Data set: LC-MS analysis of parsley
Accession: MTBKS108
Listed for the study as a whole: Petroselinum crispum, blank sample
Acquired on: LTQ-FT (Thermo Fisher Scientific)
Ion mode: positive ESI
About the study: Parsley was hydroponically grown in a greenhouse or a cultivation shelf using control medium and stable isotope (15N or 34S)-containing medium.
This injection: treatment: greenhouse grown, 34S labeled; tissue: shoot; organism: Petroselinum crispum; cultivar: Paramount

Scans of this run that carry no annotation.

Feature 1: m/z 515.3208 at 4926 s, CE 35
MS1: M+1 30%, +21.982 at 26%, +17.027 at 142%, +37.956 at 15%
497.3763 (100)
498.5312 (66)
455.8895 (30)
269.8824 (27)
166.0934 (22)
375.0522 (19)
297.0018 (13)
306.0995 (10)
167.1257 (9)
443.4738 (7)

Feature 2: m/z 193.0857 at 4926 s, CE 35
162.9976 (100)
164.9899 (58)
134.9646 (20)
150.9614 (8)
160.9874 (7)
139.0102 (5)
104.9772 (5)
152.0700 (4)
106.9454 (4)
174.9550 (3)

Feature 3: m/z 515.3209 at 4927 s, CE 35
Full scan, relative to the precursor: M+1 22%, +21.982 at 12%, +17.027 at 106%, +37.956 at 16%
497.4855 (100)
383.3901 (33)
291.1113 (19)
271.1399 (15)
471.0552 (15)
387.4721 (9)
441.3163 (9)
453.8914 (9)
487.3245 (8)
417.7877 (7)

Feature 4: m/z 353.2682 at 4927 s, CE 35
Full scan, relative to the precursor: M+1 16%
261.1703 (100)
335.2944 (27)
243.2426 (26)
279.2716 (12)
187.0691 (6)
173.1156 (4)
317.3486 (4)
263.2391 (4)
163.0040 (4)
149.1870 (4)

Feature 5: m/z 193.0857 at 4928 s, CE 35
162.9835 (100)
164.9499 (61)
134.9753 (20)
161.0052 (7)
150.9725 (7)
139.0665 (5)
105.0172 (5)
107.0096 (4)
151.9995 (3)
175.0800 (3)

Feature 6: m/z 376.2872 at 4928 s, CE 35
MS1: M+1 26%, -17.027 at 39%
226.2822 (100)
320.0692 (23)
358.4410 (23)
313.6628 (10)
347.1989 (9)
345.0567 (9)
349.3203 (8)
312.2834 (5)
184.1099 (5)
263.1379 (4)

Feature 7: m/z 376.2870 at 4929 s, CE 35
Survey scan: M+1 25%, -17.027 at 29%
226.2707 (100)
366.8255 (36)
358.3349 (32)
362.4420 (21)
320.1259 (19)
184.2263 (17)
219.2248 (14)
290.2197 (13)
272.9778 (12)
260.2454 (12)

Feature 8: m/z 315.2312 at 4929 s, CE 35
283.2263 (100)
175.1449 (84)
297.3135 (69)
265.2343 (26)
300.2842 (24)
287.2881 (22)
227.0874 (21)
273.2146 (18)
269.1956 (11)
159.1938 (11)

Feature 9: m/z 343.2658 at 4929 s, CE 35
325.2335 (100)
307.2091 (7)
314.3570 (6)
247.2077 (2)
315.3405 (2)
323.7134 (2)
108.8968 (2)
122.9258 (2)
249.2069 (1)
170.9574 (1)

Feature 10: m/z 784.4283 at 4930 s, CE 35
622.3643 (100)
604.3914 (17)
503.3497 (5)
765.8338 (3)
521.2619 (2)
766.6514 (2)

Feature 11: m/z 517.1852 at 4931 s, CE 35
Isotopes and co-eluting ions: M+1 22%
498.9398 (100)
417.3411 (53)
295.3243 (43)
490.2382 (31)
268.2880 (28)
271.1325 (22)
459.7013 (21)
266.2819 (16)
382.3054 (15)
485.4848 (13)

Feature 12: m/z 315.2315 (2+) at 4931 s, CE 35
283.3236 (100)
175.1250 (72)
255.2042 (65)
297.2780 (47)
296.5326 (47)
300.2274 (20)
287.3602 (19)
173.1406 (19)
286.4142 (16)
279.1710 (16)

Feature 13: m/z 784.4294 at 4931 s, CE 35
622.3166 (100)
604.4317 (16)
503.3976 (3)
766.3169 (2)
521.5270 (2)

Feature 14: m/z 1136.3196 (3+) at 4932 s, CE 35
1458.8561 (100)
958.6674 (63)
1050.9285 (63)
1283.3618 (59)
1441.1477 (58)
1284.0249 (40)
1209.6031 (40)
1364.6532 (36)
1515.1779 (36)
1304.8506 (34)

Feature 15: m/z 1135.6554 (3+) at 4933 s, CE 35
1458.6371 (100)
1283.0132 (87)
1050.9287 (61)
1209.4551 (39)
1440.5493 (32)
1364.1492 (25)
1459.3685 (18)
1364.9742 (18)
1408.8380 (18)
657.0562 (18)

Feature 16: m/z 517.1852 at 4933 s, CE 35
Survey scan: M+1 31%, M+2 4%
499.5211 (100)
498.2195 (83)
323.2723 (48)
428.2828 (45)
321.3731 (25)
474.4886 (24)
483.1990 (23)
277.2737 (21)
471.7570 (19)
309.1606 (19)

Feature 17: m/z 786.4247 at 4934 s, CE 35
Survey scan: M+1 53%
625.3817 (100)
624.5410 (29)
607.4979 (14)
606.7071 (6)
769.3637 (2)

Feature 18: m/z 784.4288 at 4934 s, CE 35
622.3404 (100)
604.3887 (19)
503.3884 (3)
766.3096 (3)
521.4367 (1)

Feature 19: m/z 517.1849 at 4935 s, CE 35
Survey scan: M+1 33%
323.1867 (100)
499.3312 (60)
291.0724 (40)
473.1994 (28)
382.2947 (24)
269.1642 (21)
383.2111 (21)
324.9152 (19)
271.0631 (15)
480.8006 (14)

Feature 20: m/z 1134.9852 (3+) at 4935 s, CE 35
1209.4471 (100)
1283.0890 (74)
1051.1182 (55)
1364.5988 (52)
1283.7638 (50)
994.3467 (45)
1440.7683 (43)
958.8710 (43)
1458.5472 (41)
1042.7434 (30)

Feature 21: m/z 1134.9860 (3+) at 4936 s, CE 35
1283.5801 (100)
994.4188 (68)
1458.3914 (65)
1364.8369 (50)
1459.4991 (42)
1440.7538 (37)
958.8080 (34)
1050.9688 (33)
1209.2974 (32)
1282.6750 (32)

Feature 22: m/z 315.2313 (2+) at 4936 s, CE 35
283.2006 (100)
175.0380 (78)
255.1725 (53)
296.6235 (52)
265.3684 (27)
297.3719 (21)
287.2804 (17)
300.2140 (14)
272.9901 (14)
269.0910 (13)

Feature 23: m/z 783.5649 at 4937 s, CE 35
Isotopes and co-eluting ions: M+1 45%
622.3636 (100)
604.3798 (16)
766.3091 (2)

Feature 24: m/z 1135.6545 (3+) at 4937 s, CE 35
1282.8696 (100)
1459.0802 (77)
1458.2769 (71)
1050.9633 (61)
1209.7009 (42)
1440.2911 (41)
994.4059 (40)
973.3895 (37)
1283.7788 (30)
1123.1218 (26)

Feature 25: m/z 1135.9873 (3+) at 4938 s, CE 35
1209.3381 (100)
1282.8116 (83)
1459.1469 (70)
994.1316 (59)
1283.8984 (54)
958.7599 (53)
1180.7742 (49)
1210.1849 (48)
1304.3940 (45)
1050.7283 (43)

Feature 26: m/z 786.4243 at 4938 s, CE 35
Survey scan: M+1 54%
625.4192 (100)
624.3984 (24)
607.5469 (13)
606.5573 (5)
769.3697 (1)
623.2757 (1)

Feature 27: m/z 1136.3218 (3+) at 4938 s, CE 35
1459.3490 (100)
994.2225 (76)
1209.4613 (69)
1283.2595 (58)
1458.6627 (58)
1283.9026 (52)
1364.9155 (48)
1440.4492 (46)
1051.1791 (40)
1181.1775 (34)

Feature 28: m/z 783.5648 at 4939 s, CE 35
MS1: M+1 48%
622.3069 (100)
604.4003 (16)
766.4203 (3)
521.5287 (1)

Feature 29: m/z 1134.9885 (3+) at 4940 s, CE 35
1283.0857 (100)
1458.5477 (69)
1364.2260 (54)
994.2153 (45)
1415.1183 (37)
820.1957 (34)
1557.0184 (27)
1123.0844 (27)
1440.4032 (26)
1119.3776 (25)

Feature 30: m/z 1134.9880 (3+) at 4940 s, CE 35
1459.2573 (100)
1458.3636 (75)
1209.4329 (53)
1283.5112 (48)
1364.3942 (47)
1180.9185 (43)
1051.4012 (43)
1365.4462 (38)
1050.7654 (37)
994.4031 (36)

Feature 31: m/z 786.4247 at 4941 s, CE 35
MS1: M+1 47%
625.3830 (100)
624.3834 (20)
607.4734 (18)
606.4999 (3)
769.4009 (2)
623.3518 (1)

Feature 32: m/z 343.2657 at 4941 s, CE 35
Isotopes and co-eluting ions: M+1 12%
325.2199 (100)
307.3252 (8)
314.2888 (5)
247.3127 (3)
109.0184 (1)
123.0954 (1)

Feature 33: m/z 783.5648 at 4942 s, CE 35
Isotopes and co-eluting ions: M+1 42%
622.3705 (100)
604.4388 (15)
766.5403 (2)

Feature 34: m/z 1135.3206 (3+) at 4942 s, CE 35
1209.2573 (100)
1283.1696 (89)
1364.3900 (52)
1458.2811 (48)
1458.9331 (46)
1440.5746 (40)
1180.8403 (39)
1515.3765 (35)
1441.5393 (31)
1302.2484 (30)

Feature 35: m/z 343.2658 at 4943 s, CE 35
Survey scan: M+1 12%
325.2281 (100)
307.1777 (9)
314.3752 (6)
247.2413 (2)
301.3621 (1)
123.0118 (1)
173.0875 (1)
296.8661 (1)

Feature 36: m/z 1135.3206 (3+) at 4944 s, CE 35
1282.9143 (100)
1364.8579 (81)
1459.1168 (78)
1050.7296 (64)
1458.3046 (54)
1440.9296 (48)
958.5387 (44)
1180.8167 (40)
1107.3274 (39)
1119.4458 (35)

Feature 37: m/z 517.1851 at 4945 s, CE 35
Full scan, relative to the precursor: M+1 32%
500.3203 (100)
324.1857 (94)
499.5165 (57)
323.1255 (42)
292.0912 (27)
487.1163 (22)
233.2506 (20)
489.6858 (18)
458.2731 (18)
291.1447 (17)

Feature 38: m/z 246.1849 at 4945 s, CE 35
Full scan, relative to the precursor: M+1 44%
122.0088 (100)
104.8953 (65)
148.0037 (19)
125.0002 (3)
190.1358 (2)
204.1453 (2)
96.9957 (2)
228.1770 (2)
142.0577 (2)
229.0537 (1)

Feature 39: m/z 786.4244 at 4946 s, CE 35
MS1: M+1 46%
624.2435 (100)
606.2606 (15)
622.4454 (3)
768.3017 (1)

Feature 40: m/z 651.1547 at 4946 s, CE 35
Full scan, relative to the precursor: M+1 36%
271.0899 (100)
519.0699 (58)
565.0202 (6)
433.1320 (5)
403.1864 (4)
475.1238 (3)
632.5502 (1)
633.3803 (1)

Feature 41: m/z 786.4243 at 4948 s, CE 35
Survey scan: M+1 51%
624.2236 (100)
606.3715 (14)
622.5657 (3)
605.3420 (1)
768.3572 (1)

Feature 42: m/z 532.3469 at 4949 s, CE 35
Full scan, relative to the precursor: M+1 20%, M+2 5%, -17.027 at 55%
515.3048 (100)
423.3530 (11)
441.2925 (10)
497.4474 (9)
282.3094 (8)
473.8206 (6)
486.6824 (5)
475.5721 (5)
253.1686 (5)
401.2626 (5)

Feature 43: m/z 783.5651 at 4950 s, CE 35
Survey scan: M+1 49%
503.4039 (100)
650.9995 (30)
521.3156 (27)
764.9221 (17)
649.4822 (15)
621.2979 (15)
765.5972 (15)
519.3155 (12)
367.2064 (11)
415.4931 (10)

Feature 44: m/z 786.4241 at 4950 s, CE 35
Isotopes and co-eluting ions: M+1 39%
624.4050 (100)
623.6497 (16)
606.4468 (15)
605.7603 (3)
768.3934 (2)
622.3478 (2)
392.3059 (1)

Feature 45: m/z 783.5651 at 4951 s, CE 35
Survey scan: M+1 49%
623.4020 (100)
622.4911 (22)
605.4514 (17)
604.6739 (4)
767.6213 (2)
624.0673 (1)
749.6313 (1)

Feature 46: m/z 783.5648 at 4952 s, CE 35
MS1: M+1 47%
503.3185 (100)
521.3157 (73)
765.3997 (40)
651.2651 (40)
462.6955 (16)
599.8484 (15)
643.6345 (14)
719.8738 (13)
533.8635 (13)
671.7198 (11)

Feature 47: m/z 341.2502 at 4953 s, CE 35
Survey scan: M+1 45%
323.2411 (100)
247.2735 (5)
135.0019 (3)
120.9524 (3)
305.3378 (3)
149.0029 (3)
217.1257 (2)
231.0798 (2)
299.2565 (2)
160.9355 (2)

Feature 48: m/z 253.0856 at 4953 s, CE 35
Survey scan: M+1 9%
151.0377 (100)
234.8132 (18)
238.1044 (18)
225.1945 (15)
129.0166 (13)
194.0704 (7)
197.1155 (6)
193.1664 (5)
152.0453 (4)
207.1278 (4)

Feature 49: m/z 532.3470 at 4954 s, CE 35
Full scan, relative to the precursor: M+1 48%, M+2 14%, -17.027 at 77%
515.2910 (100)
497.4088 (25)
441.3349 (12)
487.3119 (5)
516.2220 (5)
198.9729 (4)
459.2878 (4)
253.1747 (3)
340.1254 (3)
369.2020 (3)

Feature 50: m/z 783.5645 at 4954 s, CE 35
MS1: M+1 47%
503.1277 (100)
521.2878 (56)
651.3033 (37)
403.1987 (21)
369.2349 (20)
534.0941 (18)
764.6597 (16)
408.3854 (16)
765.3524 (16)
455.3539 (15)

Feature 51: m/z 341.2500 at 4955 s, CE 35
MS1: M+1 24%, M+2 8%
323.2357 (100)
247.3114 (5)
135.1430 (4)
121.0559 (3)
149.1182 (3)
305.2704 (2)
245.2909 (2)
161.0179 (2)
109.1077 (2)
146.9899 (2)

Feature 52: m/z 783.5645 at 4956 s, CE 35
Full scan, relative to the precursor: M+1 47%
623.4395 (100)
622.3347 (17)
605.4910 (12)
767.3022 (4)
604.4365 (2)

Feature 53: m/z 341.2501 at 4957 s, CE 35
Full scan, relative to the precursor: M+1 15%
323.2197 (100)
247.2622 (4)
134.9748 (3)
121.0102 (3)
305.1799 (3)
148.9662 (2)
217.1426 (2)
161.0025 (2)
299.2142 (2)
245.2449 (2)

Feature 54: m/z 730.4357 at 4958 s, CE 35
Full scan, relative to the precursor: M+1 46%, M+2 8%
515.3932 (100)
533.2036 (63)
712.2375 (34)
677.3278 (26)
694.8768 (23)
497.5741 (22)
659.4607 (12)
283.2014 (10)
702.2287 (10)
431.2383 (10)

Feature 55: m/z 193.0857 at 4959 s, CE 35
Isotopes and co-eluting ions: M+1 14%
162.9687 (100)
164.9963 (59)
134.9671 (18)
150.9848 (8)
161.0585 (8)
138.9470 (6)
104.9664 (5)
175.0534 (5)
151.9783 (5)
106.9464 (4)

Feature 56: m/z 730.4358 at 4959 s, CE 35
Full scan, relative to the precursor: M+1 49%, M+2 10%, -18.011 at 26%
515.3456 (100)
533.2634 (51)
694.7542 (28)
712.0545 (20)
497.2298 (18)
443.6541 (7)
600.5150 (6)
677.3852 (6)
552.6552 (6)
568.6281 (5)

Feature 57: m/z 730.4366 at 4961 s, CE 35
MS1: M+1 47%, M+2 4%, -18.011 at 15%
515.3234 (100)
533.2397 (36)
694.5029 (15)
712.3276 (14)
711.5818 (13)
677.3767 (10)
497.3292 (10)
659.4080 (8)
417.1221 (8)
395.8818 (8)

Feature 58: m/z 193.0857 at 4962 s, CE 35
163.0224 (100)
164.9911 (60)
135.0807 (21)
150.9750 (9)
160.9329 (6)
105.0641 (6)
139.0054 (5)
174.9681 (4)
152.0415 (4)
133.0534 (3)

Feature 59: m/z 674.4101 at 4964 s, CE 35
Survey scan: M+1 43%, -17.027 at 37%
477.4252 (100)
655.9822 (67)
494.5902 (46)
656.8300 (27)
495.2925 (26)
459.4443 (20)
307.3092 (15)
639.2618 (13)
596.2582 (13)
245.1909 (11)

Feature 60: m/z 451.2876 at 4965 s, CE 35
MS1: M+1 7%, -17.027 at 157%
433.3326 (100)
434.1708 (86)
407.2506 (31)
391.1880 (22)
307.3781 (19)
415.2819 (18)
316.8779 (17)
405.2692 (15)
361.2319 (15)
363.0824 (14)

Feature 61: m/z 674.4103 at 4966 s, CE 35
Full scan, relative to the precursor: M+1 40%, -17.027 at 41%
477.3589 (100)
656.5703 (49)
245.2605 (16)
655.8409 (16)
494.8677 (16)
585.7970 (10)
510.3563 (10)
370.0424 (9)
592.6292 (9)
638.8966 (7)

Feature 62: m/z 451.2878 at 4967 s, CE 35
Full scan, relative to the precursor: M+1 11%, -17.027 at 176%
433.2580 (100)
434.0205 (52)
415.4532 (22)
405.2902 (21)
391.4307 (20)
367.2139 (14)
393.3151 (13)
313.3053 (13)
435.0057 (12)
437.4290 (11)

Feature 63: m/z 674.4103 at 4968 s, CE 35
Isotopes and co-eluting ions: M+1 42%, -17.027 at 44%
477.3788 (100)
655.9938 (34)
495.2267 (20)
656.7748 (19)
307.2784 (15)
638.7222 (14)
588.4632 (13)
492.0149 (13)
533.4170 (12)
600.2763 (11)

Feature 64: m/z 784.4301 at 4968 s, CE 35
622.4016 (100)
604.2926 (15)
503.4101 (2)
766.4212 (1)

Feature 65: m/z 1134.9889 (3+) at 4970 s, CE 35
1282.7211 (100)
1209.2297 (52)
1458.2487 (50)
1459.1637 (47)
1050.5979 (44)
1283.5859 (36)
958.8945 (33)
1364.8075 (32)
994.3813 (30)
1515.7081 (25)

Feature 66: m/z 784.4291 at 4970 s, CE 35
622.3096 (100)
604.2427 (16)
503.4167 (2)
766.4019 (1)

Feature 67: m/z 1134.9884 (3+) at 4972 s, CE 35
1283.1171 (100)
1458.7574 (82)
994.6069 (67)
820.5116 (62)
1364.7723 (56)
958.7596 (36)
1181.4907 (34)
1209.7844 (33)
1408.5442 (28)
1051.4570 (25)

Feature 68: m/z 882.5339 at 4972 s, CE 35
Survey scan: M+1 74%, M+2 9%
864.4581 (100)
711.6413 (50)
666.5809 (34)
490.0819 (34)
324.2264 (33)
720.4399 (33)
734.8125 (27)
708.4564 (27)
837.2073 (25)
317.3297 (19)

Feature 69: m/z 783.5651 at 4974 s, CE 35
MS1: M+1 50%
622.3238 (100)
604.3436 (15)
766.3111 (1)
390.2141 (1)

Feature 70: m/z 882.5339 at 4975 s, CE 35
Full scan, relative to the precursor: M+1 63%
854.9568 (100)
822.4674 (89)
753.9215 (78)
322.9358 (67)
850.4874 (55)
688.2377 (39)
307.9465 (32)
864.5639 (32)
346.1704 (28)
797.5855 (28)

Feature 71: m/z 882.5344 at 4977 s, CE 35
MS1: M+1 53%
598.7477 (100)
864.1217 (99)
836.3850 (89)
652.5047 (62)
499.9987 (61)
749.1597 (49)
602.6331 (39)
370.2291 (33)
644.2802 (32)
700.4392 (32)

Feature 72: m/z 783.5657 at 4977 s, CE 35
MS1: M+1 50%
622.3226 (100)
604.3340 (13)
390.0619 (1)
765.9318 (1)
504.4221 (1)

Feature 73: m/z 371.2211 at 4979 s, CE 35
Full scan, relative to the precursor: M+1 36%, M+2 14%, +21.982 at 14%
353.2475 (100)
339.0433 (52)
335.0134 (26)
352.3327 (23)
355.2206 (18)
269.3180 (17)
177.0824 (13)
293.2692 (11)
211.1349 (10)
325.0947 (9)

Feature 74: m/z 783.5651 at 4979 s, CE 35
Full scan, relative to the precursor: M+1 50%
622.3236 (100)
604.3976 (16)
766.5122 (3)
390.3658 (1)
597.1951 (1)

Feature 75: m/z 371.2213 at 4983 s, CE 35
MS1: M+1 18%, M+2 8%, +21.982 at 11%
353.2891 (100)
355.1047 (47)
253.2631 (32)
324.8340 (17)
177.2201 (15)
271.0988 (15)
109.0924 (14)
311.2846 (12)
265.3148 (11)
231.0315 (11)

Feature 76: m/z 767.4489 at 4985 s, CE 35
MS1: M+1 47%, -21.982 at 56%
749.1207 (100)
749.7653 (62)
395.0658 (47)
580.9454 (40)
693.4473 (38)
637.4735 (35)
461.3657 (33)
467.2680 (29)
519.2496 (25)
705.3512 (23)

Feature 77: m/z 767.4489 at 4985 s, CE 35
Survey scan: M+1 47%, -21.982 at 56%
713.4413 (100)
722.3824 (61)
652.3740 (48)
750.5803 (38)
751.5437 (32)
695.6498 (30)
403.1588 (27)
479.3672 (23)
461.7194 (21)
588.0140 (21)

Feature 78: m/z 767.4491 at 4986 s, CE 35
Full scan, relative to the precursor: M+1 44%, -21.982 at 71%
395.3983 (100)
749.2236 (76)
523.2964 (59)
709.3442 (56)
744.7923 (37)
693.3708 (33)
463.2177 (32)
541.7059 (32)
573.4769 (31)
591.1357 (29)

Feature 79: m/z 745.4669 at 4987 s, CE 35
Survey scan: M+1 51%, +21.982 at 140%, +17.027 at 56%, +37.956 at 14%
727.6270 (100)
573.4489 (74)
712.9030 (68)
631.7994 (67)
617.5008 (60)
392.3504 (59)
423.3539 (57)
569.1384 (55)
541.1733 (53)
479.4177 (52)

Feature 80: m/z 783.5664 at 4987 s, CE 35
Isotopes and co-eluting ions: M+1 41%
765.3039 (100)
503.3775 (52)
410.7651 (32)
521.4545 (31)
393.3381 (31)
409.1207 (30)
597.2487 (24)
599.8830 (22)
728.3764 (17)
651.1847 (12)

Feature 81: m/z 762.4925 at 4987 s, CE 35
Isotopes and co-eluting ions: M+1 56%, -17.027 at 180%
454.4043 (100)
621.6484 (77)
589.2966 (54)
453.3811 (47)
579.5480 (45)
444.0300 (45)
613.9220 (45)
745.5109 (43)
379.2255 (42)
516.5602 (42)

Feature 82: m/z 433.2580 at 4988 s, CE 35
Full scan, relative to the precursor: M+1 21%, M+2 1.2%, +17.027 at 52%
251.0929 (100)
269.0143 (33)
215.2254 (22)
233.2358 (21)
415.0134 (19)
147.0317 (6)
165.0592 (2)
169.0320 (2)
155.0595 (2)
414.3407 (2)

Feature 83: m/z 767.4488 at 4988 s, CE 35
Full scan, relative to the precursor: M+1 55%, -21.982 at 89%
394.0513 (100)
493.2205 (55)
377.2698 (54)
749.3918 (46)
395.2725 (41)
653.6469 (40)
469.3190 (36)
427.2780 (33)
449.0952 (32)
688.3765 (32)

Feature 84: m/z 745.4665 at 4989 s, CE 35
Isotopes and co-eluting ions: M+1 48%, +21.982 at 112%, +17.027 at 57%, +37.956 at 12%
727.8032 (100)
499.3803 (60)
573.7993 (49)
313.0479 (38)
727.1611 (37)
695.7568 (33)
427.4646 (32)
242.9883 (27)
271.1435 (26)
588.4971 (25)

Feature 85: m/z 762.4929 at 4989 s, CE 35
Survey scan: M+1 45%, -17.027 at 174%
744.5330 (100)
718.2762 (74)
592.3317 (67)
716.0618 (63)
453.2566 (55)
563.8739 (51)
550.2694 (43)
332.2158 (43)
613.1832 (42)
650.8492 (41)

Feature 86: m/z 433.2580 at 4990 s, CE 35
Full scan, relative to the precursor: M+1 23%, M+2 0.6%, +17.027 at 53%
251.1474 (100)
269.0751 (26)
233.2361 (24)
215.2095 (22)
414.7696 (13)
415.4012 (7)
147.0005 (7)
154.9576 (3)
164.9923 (3)
195.0792 (2)

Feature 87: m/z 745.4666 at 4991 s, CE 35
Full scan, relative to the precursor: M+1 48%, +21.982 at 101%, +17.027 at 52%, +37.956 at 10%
727.5149 (100)
573.2490 (36)
615.5886 (28)
692.0928 (28)
665.4621 (26)
647.1957 (26)
565.3438 (23)
699.5200 (19)
397.3487 (18)
437.1145 (17)

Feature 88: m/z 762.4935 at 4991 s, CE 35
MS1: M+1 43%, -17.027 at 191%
453.3696 (100)
631.1562 (77)
328.4015 (73)
564.5569 (62)
720.3176 (62)
743.5266 (55)
642.2436 (53)
600.4179 (45)
388.3812 (45)
430.3278 (43)

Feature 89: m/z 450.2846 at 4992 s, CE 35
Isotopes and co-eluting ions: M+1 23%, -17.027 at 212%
433.0232 (100)
432.3931 (12)
269.1832 (8)
404.3065 (6)
414.8111 (5)
251.2073 (4)
435.4289 (3)
305.7332 (2)
145.0470 (2)
393.4137 (1)

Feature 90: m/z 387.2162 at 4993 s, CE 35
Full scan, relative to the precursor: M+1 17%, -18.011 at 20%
368.7038 (100)
331.1209 (44)
369.4547 (39)
357.3697 (33)
254.7983 (32)
317.1618 (31)
135.1628 (28)
297.2465 (22)
341.3166 (21)
285.1022 (21)

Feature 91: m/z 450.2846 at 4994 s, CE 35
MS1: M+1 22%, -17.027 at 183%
432.9013 (100)
268.7690 (6)
418.3473 (3)
358.2864 (1)
226.9296 (1)
250.9143 (1)
134.8314 (1)
347.1157 (1)
284.2894 (1)
409.9150 (1)

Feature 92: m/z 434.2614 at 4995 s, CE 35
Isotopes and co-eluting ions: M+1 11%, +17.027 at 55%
351.1583 (100)
416.1583 (79)
252.1568 (73)
251.2145 (51)
234.0614 (36)
216.2028 (20)
233.2021 (16)
322.2497 (14)
269.1586 (13)
269.9964 (11)

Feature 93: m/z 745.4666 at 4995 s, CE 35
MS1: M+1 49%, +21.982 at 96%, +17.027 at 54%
728.5764 (100)
531.3436 (41)
318.0004 (37)
557.7267 (36)
674.9550 (33)
466.4821 (30)
474.2638 (30)
599.5334 (28)
596.0115 (27)
529.5997 (27)

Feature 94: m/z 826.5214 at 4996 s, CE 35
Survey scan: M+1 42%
664.5182 (100)
808.0287 (88)
766.8196 (42)
697.1262 (20)
591.5349 (19)
780.6710 (17)
486.0119 (17)
594.3724 (16)
313.3372 (14)

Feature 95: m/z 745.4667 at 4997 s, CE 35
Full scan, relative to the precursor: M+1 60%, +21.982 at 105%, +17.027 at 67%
728.3887 (100)
616.6837 (69)
311.3110 (64)
587.5237 (50)
483.4251 (32)
584.4600 (30)
585.2238 (29)
283.9731 (28)
335.4056 (26)
663.3766 (26)

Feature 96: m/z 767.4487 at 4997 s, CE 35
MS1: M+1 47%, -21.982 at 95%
750.4025 (100)
419.7825 (37)
684.8222 (27)
593.2078 (22)
395.4125 (20)
581.7142 (20)
411.3242 (17)
746.9312 (16)
477.3549 (16)
392.4791 (16)

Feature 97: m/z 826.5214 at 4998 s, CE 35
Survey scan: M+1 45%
607.4064 (100)
664.2202 (78)
661.9680 (77)
610.4341 (74)
703.5274 (71)
693.1368 (70)
750.2351 (64)
728.4909 (64)
453.9309 (62)
349.0899 (53)

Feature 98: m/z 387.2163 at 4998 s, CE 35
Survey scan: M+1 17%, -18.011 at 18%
314.1434 (100)
341.3482 (56)
369.3243 (38)
326.3727 (38)
297.2863 (36)
363.9496 (22)
370.7467 (21)
359.0775 (19)
343.0605 (15)
296.1995 (12)

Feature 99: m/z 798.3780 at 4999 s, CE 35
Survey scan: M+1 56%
426.0347 (100)
408.1146 (35)
427.1002 (12)
410.2076 (11)
780.1995 (10)
409.1909 (8)
424.1738 (6)
326.2202 (5)
407.4657 (5)
380.0776 (4)

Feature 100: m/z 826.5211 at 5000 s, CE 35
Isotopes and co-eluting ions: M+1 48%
808.5711 (100)
694.4294 (47)
521.4966 (43)
409.4022 (38)
807.5627 (35)
655.3371 (35)
622.1335 (33)
418.4526 (30)
701.7939 (27)
774.5283 (26)

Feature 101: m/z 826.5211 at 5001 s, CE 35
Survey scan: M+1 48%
291.3236 (100)
455.3788 (99)
467.4067 (54)
773.6157 (37)
809.6325 (33)
505.3076 (28)
426.8619 (26)
273.3053 (25)
701.0076 (25)
597.0433 (21)

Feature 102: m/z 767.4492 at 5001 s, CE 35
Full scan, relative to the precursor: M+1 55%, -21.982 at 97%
749.5560 (100)
706.2785 (88)
750.9124 (57)
744.2101 (38)
398.1656 (34)
707.7026 (33)
667.7172 (32)
400.3701 (31)
628.5328 (31)
261.9279 (27)

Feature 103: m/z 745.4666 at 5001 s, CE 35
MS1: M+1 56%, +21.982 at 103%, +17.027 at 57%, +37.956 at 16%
728.1927 (100)
687.6818 (62)
619.3041 (39)
640.4284 (39)
684.4576 (22)
397.0302 (22)
527.3774 (21)
320.2150 (20)
531.5328 (20)
556.3458 (20)

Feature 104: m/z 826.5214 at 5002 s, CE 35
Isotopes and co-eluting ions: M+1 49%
455.2427 (100)
814.9405 (45)
291.3273 (35)
809.6938 (32)
472.2703 (25)
415.3887 (20)
679.0221 (18)
655.2326 (17)
357.3253 (17)
725.4742 (16)

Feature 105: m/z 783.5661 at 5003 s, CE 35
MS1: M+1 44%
503.3347 (100)
411.2937 (58)
393.3049 (38)
521.3649 (32)
535.4785 (24)
650.8412 (20)
596.9785 (17)
357.2497 (15)
633.2131 (15)
766.6616 (15)

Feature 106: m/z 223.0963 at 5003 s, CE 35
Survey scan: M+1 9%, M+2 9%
193.0592 (100)
195.0262 (91)
182.0196 (24)
165.0607 (24)
208.1085 (18)
191.0816 (8)
163.0033 (5)
135.1027 (3)
133.0562 (3)
160.9892 (2)

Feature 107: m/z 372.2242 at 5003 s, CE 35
354.4023 (100)
203.1983 (21)
271.2987 (17)
355.2999 (14)
312.2042 (11)
336.2281 (10)
362.9873 (9)
344.2207 (8)
232.1461 (8)
356.2512 (8)

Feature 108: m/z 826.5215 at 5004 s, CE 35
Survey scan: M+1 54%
809.6320 (100)
455.2147 (77)
655.0748 (36)
554.2653 (34)
753.3203 (32)
291.2278 (29)
769.6761 (28)
381.3568 (23)
797.7252 (22)
777.2290 (21)

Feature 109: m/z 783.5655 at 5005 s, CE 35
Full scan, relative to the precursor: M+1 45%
503.5914 (100)
411.2863 (75)
599.5408 (72)
393.2613 (65)
521.4985 (65)
597.4194 (42)
765.1690 (39)
704.1550 (36)
535.0476 (31)
409.3354 (31)

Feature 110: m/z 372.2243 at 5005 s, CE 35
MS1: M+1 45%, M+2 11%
354.1907 (100)
203.1597 (40)
229.1394 (27)
256.0418 (26)
206.2626 (21)
271.2209 (21)
336.0425 (20)
293.2656 (19)
189.0364 (18)
191.0919 (16)

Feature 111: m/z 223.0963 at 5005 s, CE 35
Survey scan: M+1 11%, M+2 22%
193.0686 (100)
194.9987 (98)
182.0835 (25)
165.0379 (25)
208.0079 (18)
191.0139 (7)
163.0333 (4)
135.1000 (4)
205.0948 (2)
133.0109 (2)

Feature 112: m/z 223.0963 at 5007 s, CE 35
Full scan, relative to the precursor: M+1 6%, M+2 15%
193.1528 (100)
195.0377 (95)
182.0106 (25)
165.1277 (22)
208.0561 (17)
191.0176 (7)
163.1182 (4)
135.0884 (3)
133.0439 (2)
207.0983 (2)

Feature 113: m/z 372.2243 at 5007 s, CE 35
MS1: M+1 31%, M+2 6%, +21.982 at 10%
354.2679 (100)
203.1216 (55)
336.2201 (15)
151.1438 (14)
229.1339 (14)
256.0776 (13)
188.8900 (12)
191.0136 (11)
298.2225 (11)
166.0839 (10)

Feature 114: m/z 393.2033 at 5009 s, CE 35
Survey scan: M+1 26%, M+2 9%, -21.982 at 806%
154.9325 (100)
378.1325 (50)
317.6937 (36)
375.2628 (25)
238.8813 (10)
295.2129 (7)
245.1159 (5)
331.3157 (5)
256.9681 (5)
335.3121 (4)

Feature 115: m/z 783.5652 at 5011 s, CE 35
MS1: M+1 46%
622.3248 (100)
604.3563 (15)
597.8814 (5)
766.3849 (4)
503.6735 (4)
525.2629 (3)
587.3232 (3)
522.0572 (3)
767.3301 (2)
521.2639 (2)

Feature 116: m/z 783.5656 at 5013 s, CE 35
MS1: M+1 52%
622.4208 (100)
766.3437 (11)
604.3741 (9)
597.7733 (7)
503.4183 (5)
504.3176 (4)
738.2575 (4)
605.2952 (3)
632.2659 (3)
587.4390 (2)

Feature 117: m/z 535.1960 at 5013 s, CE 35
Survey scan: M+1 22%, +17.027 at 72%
517.4162 (100)
516.3797 (48)
406.6594 (26)
340.9507 (22)
493.3642 (21)
475.4069 (20)
477.3351 (14)
287.0223 (12)
499.4830 (12)
491.2919 (11)

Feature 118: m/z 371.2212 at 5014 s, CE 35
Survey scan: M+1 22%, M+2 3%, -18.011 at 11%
353.0969 (100)
355.0652 (49)
220.9512 (12)
191.0200 (10)
240.9052 (10)
213.1320 (10)
231.1392 (8)
255.1887 (8)
237.1393 (7)
263.2520 (6)
